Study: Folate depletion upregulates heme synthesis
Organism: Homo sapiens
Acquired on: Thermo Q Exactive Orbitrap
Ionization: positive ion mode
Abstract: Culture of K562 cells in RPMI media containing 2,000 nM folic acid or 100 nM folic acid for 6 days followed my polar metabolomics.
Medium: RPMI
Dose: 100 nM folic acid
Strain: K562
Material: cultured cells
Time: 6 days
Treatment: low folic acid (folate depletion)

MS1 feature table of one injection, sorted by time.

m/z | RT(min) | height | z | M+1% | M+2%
448.109 | 10.64 | 1.1e5 | - | - | -
290.146 | 10.64 | 1.1e5 | - | - | -
332.061 | 10.64 | 1.1e5 | - | - | -
500.024 | 10.64 | 1.1e5 | - | - | -
209.060 | 10.64 | 1.1e5 | - | - | -
128.034 | 10.68 | 2.6e5 | - | - | -
248.088 | 10.68 | 2.5e5 | - | - | -
315.034 | 10.68 | 1.7e5 | - | - | -
116.034 | 10.68 | 1.6e5 | - | - | -
711.865 | 10.68 | 1.5e5 | - | - | -
313.066 | 10.68 | 1.0e5 | - | - | -
362.072 | 10.72 | 9.3e5 | 1 | 15 | -
335.074 | 10.72 | 7.9e5 | 1 | 12 | -
182.045 | 10.72 | 2.5e5 | - | - | -
357.056 | 10.72 | 1.9e5 | - | - | -
142.948 | 10.72 | 1.9e5 | - | - | -
176.962 | 10.72 | 1.8e5 | - | - | -
109.029 | 10.72 | 1.2e5 | - | - | -
205.046 | 10.72 | 1.1e5 | - | - | -
283.056 | 10.72 | 1.0e5 | - | - | -
372.104 | 10.75 | 8.4e5 | 1 | 15 | -
196.082 | 10.75 | 5.9e5 | - | - | -
617.949 | 10.75 | 3.9e5 | - | - | -
210.040 | 10.75 | 2.0e5 | - | - | -
225.040 | 10.75 | 1.7e5 | - | - | -
712.221 | 10.75 | 1.7e5 | - | - | -
254.087 | 10.75 | 1.6e5 | - | - | -
452.134 | 10.75 | 1.3e5 | - | - | -
245.057 | 10.75 | 1.2e5 | - | - | -
270.061 | 10.75 | 1.1e5 | - | - | -
228.050 | 10.79 | 1.1e6 | - | - | -
136.061 | 10.79 | 6.6e5 | - | - | -
187.035 | 10.79 | 3.3e5 | - | - | -
617.824 | 10.79 | 3.2e5 | 2 | 90 | -
392.094 | 10.79 | 2.9e5 | - | - | -
257.077 | 10.79 | 1.7e5 | - | - | -
307.006 | 10.79 | 1.2e5 | - | - | -
414.972 | 10.79 | 1.1e5 | - | - | -
252.997 | 10.79 | 1.0e5 | - | - | -
447.068 | 10.82 | 1.2e6 | 1 | 16 | -
367.027 | 10.82 | 6.9e5 | 1 | 15 | -
303.082 | 10.82 | 6.1e5 | - | - | -
273.037 | 10.82 | 3.8e5 | - | - | -
345.044 | 10.82 | 3.6e5 | - | - | -
706.084 | 10.82 | 3.2e5 | - | - | -
203.045 | 10.82 | 3.0e5 | - | - | -
336.104 | 10.82 | 2.9e5 | - | - | -
289.114 | 10.82 | 2.7e5 | - | - | -
195.038 | 10.82 | 2.7e5 | - | - | -
360.140 | 10.82 | 2.7e5 | - | - | -
613.159 | 10.82 | 2.3e5 | - | - | -
169.025 | 10.82 | 2.0e5 | - | - | -
203.062 | 10.82 | 2.0e5 | - | - | -
322.070 | 10.82 | 2.0e5 | - | - | -
291.011 | 10.82 | 2.0e5 | - | - | -
390.145 | 10.82 | 1.8e5 | - | - | -
209.017 | 10.82 | 1.8e5 | - | - | -
383.002 | 10.82 | 1.8e5 | - | - | -
261.037 | 10.82 | 1.8e5 | - | - | -
266.087 | 10.82 | 1.6e5 | - | - | -
261.121 | 10.82 | 1.6e5 | - | - | -
617.698 | 10.82 | 1.5e5 | - | - | -
394.091 | 10.82 | 1.5e5 | - | - | -
313.029 | 10.82 | 1.4e5 | - | - | -
227.067 | 10.82 | 1.3e5 | - | - | -
317.048 | 10.82 | 1.3e5 | - | - | -
300.083 | 10.82 | 1.3e5 | - | - | -
305.098 | 10.82 | 1.1e5 | - | - | -
389.132 | 10.82 | 1.1e5 | - | - | -
329.060 | 10.82 | 1.0e5 | - | - | -
258.072 | 10.82 | 1.0e5 | - | - | -
194.066 | 10.82 | 1.0e5 | - | - | -
258.110 | 10.86 | 1.4e6 | - | - | -
324.059 | 10.86 | 1.1e6 | - | - | -
198.098 | 10.86 | 9.0e5 | - | - | -
276.071 | 10.86 | 6.8e5 | 1 | 13 | -
84.044 | 10.86 | 5.9e5 | - | - | -
132.066 | 10.86 | 5.5e5 | - | - | -
618.074 | 10.86 | 4.8e5 | - | - | -
391.102 | 10.86 | 4.5e5 | - | - | -
162.076 | 10.86 | 4.2e5 | - | - | -
219.027 | 10.86 | 4.2e5 | - | - | -
134.045 | 10.86 | 3.8e5 | - | - | -
706.369 | 10.86 | 3.5e5 | - | - | -
129.066 | 10.86 | 3.3e5 | - | - | -
133.061 | 10.86 | 3.2e5 | - | - | -
244.067 | 10.86 | 3.1e5 | - | - | -
274.056 | 10.86 | 2.5e5 | - | - | -
112.051 | 10.86 | 2.4e5 | - | - | -
386.146 | 10.86 | 2.2e5 | - | - | -
184.065 | 10.86 | 1.8e5 | - | - | -
281.030 | 10.86 | 1.7e5 | - | - | -
399.081 | 10.86 | 1.6e5 | - | - | -
247.048 | 10.86 | 1.6e5 | - | - | -
232.600 | 10.86 | 1.6e5 | - | - | -
172.116 | 10.86 | 1.4e5 | - | - | -
342.043 | 10.86 | 1.4e5 | - | - | -
437.134 | 10.86 | 1.3e5 | - | - | -
302.071 | 10.86 | 1.2e5 | - | - | -
89.107 | 10.86 | 1.2e5 | - | - | -
219.006 | 10.86 | 1.2e5 | - | - | -
109.076 | 10.86 | 1.1e5 | - | - | -
708.510 | 10.86 | 1.0e5 | - | - | -
507.039 | 10.86 | 9.9e4 | - | - | -
330.093 | 10.90 | 7.9e5 | 1 | 13 | -
179.049 | 10.90 | 2.9e5 | - | - | -
319.077 | 10.90 | 2.9e5 | - | - | -
220.082 | 10.90 | 2.6e5 | - | - | -
620.073 | 10.90 | 2.4e5 | - | - | -
706.227 | 10.90 | 2.1e5 | - | - | -
203.064 | 10.90 | 2.1e5 | - | - | -
380.112 | 10.90 | 2.0e5 | - | - | -
230.043 | 10.90 | 1.9e5 | - | - | -
219.018 | 10.90 | 1.8e5 | - | - | -
725.927 | 10.90 | 1.5e5 | - | - | -
184.082 | 10.90 | 1.3e5 | - | - | -
255.061 | 10.90 | 1.2e5 | - | - | -
238.092 | 10.90 | 1.2e5 | - | - | -
708.655 | 10.90 | 1.2e5 | - | - | -
250.093 | 10.90 | 1.1e5 | - | - | -
233.059 | 10.90 | 1.1e5 | - | - | -
294.082 | 10.90 | 1.0e5 | - | - | -
100.112 | 10.90 | 9.8e4 | - | - | -
710.035 | 10.93 | 1.2e6 | 1 | 32 | 22
333.094 | 10.93 | 4.4e5 | - | - | -
260.044 | 10.93 | 3.5e5 | - | - | -
205.082 | 10.93 | 3.2e5 | - | - | -
410.123 | 10.93 | 2.0e5 | - | - | -
194.118 | 10.93 | 1.9e5 | - | - | -
271.056 | 10.93 | 1.7e5 | - | - | -
708.367 | 10.93 | 1.5e5 | - | - | -
258.061 | 10.93 | 1.5e5 | - | - | -
231.061 | 10.93 | 1.3e5 | - | - | -
298.054 | 10.93 | 1.3e5 | - | - | -
726.014 | 10.93 | 1.2e5 | - | - | -
307.077 | 10.93 | 1.1e5 | - | - | -
346.125 | 10.93 | 1.1e5 | - | - | -
320.061 | 10.93 | 1.0e5 | - | - | -
348.070 | 10.97 | 7.3e5 | - | - | -
627.950 | 10.97 | 3.8e5 | 1 | 29 | -
269.053 | 10.97 | 3.2e5 | - | - | -
359.085 | 10.97 | 3.1e5 | - | - | -
423.118 | 10.97 | 2.9e5 | - | - | -
794.060 | 10.97 | 2.6e5 | - | - | -
547.000 | 10.97 | 2.6e5 | - | - | -
219.050 | 10.97 | 2.5e5 | - | - | -
257.112 | 10.97 | 2.3e5 | - | - | -
230.030 | 10.97 | 2.2e5 | - | - | -
816.031 | 10.97 | 1.9e5 | 1 | 38 | -
337.088 | 10.97 | 1.8e5 | - | - | -
153.066 | 10.97 | 1.6e5 | - | - | -
619.948 | 10.97 | 1.6e5 | - | - | -
183.113 | 10.97 | 1.4e5 | - | - | -
256.045 | 10.97 | 1.4e5 | - | - | -
502.084 | 10.97 | 1.2e5 | - | - | -
261.072 | 10.97 | 1.2e5 | - | - | -
300.035 | 10.97 | 1.1e5 | - | - | -
573.121 | 10.97 | 1.1e5 | - | - | -
117.066 | 10.97 | 9.9e4 | - | - | -
171.040 | 11.00 | 1.3e6 | 1 | 8 | -
136.062 | 11.00 | 1.2e6 | 1 | 6 | -
571.000 | 11.00 | 1.0e6 | 1 | 24 | 15
186.016 | 11.00 | 9.2e5 | - | - | -
309.046 | 11.00 | 5.5e5 | - | - | -
428.037 | 11.00 | 4.3e5 | - | - | -
545.951 | 11.00 | 3.4e5 | - | - | -
293.098 | 11.00 | 2.5e5 | - | - | -
153.030 | 11.00 | 2.3e5 | - | - | -
318.082 | 11.00 | 1.8e5 | - | - | -
88.039 | 11.00 | 1.8e5 | - | - | -
251.042 | 11.00 | 1.8e5 | - | - | -
551.954 | 11.00 | 1.7e5 | - | - | -
419.036 | 11.00 | 1.5e5 | - | - | -
567.970 | 11.00 | 1.3e5 | - | - | -
708.513 | 11.00 | 1.3e5 | - | - | -
426.091 | 11.00 | 1.2e5 | - | - | -
286.081 | 11.00 | 1.1e5 | - | - | -
314.108 | 11.04 | 1.5e6 | 1 | 14 | -
422.036 | 11.04 | 8.5e5 | 1 | 12 | -
584.090 | 11.04 | 8.2e5 | 1 | 18 | -
260.197 | 11.04 | 3.5e5 | - | - | -
125.035 | 11.04 | 3.0e5 | - | - | -
303.048 | 11.04 | 2.9e5 | - | - | -
737.995 | 11.04 | 2.8e5 | - | - | -
97.029 | 11.04 | 2.2e5 | - | - | -
567.062 | 11.04 | 1.1e5 | - | - | -
176.038 | 11.04 | 1.1e5 | - | - | -
753.973 | 11.04 | 1.1e5 | - | - | -
481.124 | 11.08 | 8.6e5 | 1 | 20 | -
226.056 | 11.08 | 7.0e5 | - | - | -
178.951 | 11.08 | 2.8e5 | - | - | -
201.051 | 11.08 | 2.3e5 | - | - | -
304.066 | 11.08 | 1.9e5 | - | - | -
622.070 | 11.08 | 1.7e5 | - | - | -
994.109 | 11.08 | 1.2e5 | - | - | -
393.078 | 11.11 | 9.8e5 | 1 | 15 | -
269.041 | 11.11 | 6.9e5 | 1 | 12 | -
421.109 | 11.11 | 3.6e5 | - | - | -
195.977 | 11.11 | 3.2e5 | - | - | -
621.945 | 11.11 | 3.2e5 | - | - | -
